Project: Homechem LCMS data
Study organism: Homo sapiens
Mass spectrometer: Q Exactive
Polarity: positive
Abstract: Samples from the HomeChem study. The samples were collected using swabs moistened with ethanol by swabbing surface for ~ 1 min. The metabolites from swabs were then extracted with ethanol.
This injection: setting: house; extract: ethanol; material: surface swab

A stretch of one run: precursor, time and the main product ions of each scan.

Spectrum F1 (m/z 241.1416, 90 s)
95.0489 5
95.0859 5
97.0642 5
99.0441 18
107.0853 5
123.0802 10
137.0595 7
177.0911 10
181.0857 10
183.1020 5
195.1013 11
223.0947 17
223.1333 6
241.1413 100

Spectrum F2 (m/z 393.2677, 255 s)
93.0699 77
95.0855 78
99.0443 85
107.0857 82
109.0651 69
119.0860 72
121.1013 89
123.0806 100
125.0961 93
127.1118 78
135.0803 76
163.1116 90
205.1221 77
393.2632 80

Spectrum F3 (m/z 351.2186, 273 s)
81.0701 10
93.0696 13
95.0855 12
99.0443 16
107.0854 14
109.0646 12
111.0805 10
123.0804 14
133.1012 10
147.1171 11
149.0965 9
315.1966 9
333.2060 13
351.2151 100

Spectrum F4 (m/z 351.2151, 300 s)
81.0700 23
93.0699 29
95.0855 28
105.0700 21
107.0855 28
109.1011 18
119.0857 18
121.1015 18
123.0804 23
125.0964 18
133.1014 21
139.1115 22
147.1172 20
351.2145 100

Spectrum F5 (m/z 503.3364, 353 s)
81.0700 8
83.0857 6
93.0702 9
95.0855 7
105.0699 9
107.0857 10
109.1012 12
121.1012 9
123.0804 7
125.0958 7
147.1162 6
445.2959 8
485.3197 7
503.3417 100

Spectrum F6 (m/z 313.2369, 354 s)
81.0700 20
83.0857 11
95.0857 21
107.0855 14
109.1011 19
111.0806 7
119.0851 7
121.1012 8
121.8786 6
123.0797 6
133.1010 8
160.8349 7
313.2354 100

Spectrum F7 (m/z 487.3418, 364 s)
81.0701 9
95.0854 9
107.0856 13
109.1013 6
121.1014 8
122.1045 5
133.1017 8
155.1064 5
398.4888 5
469.3287 15
487.3452 100
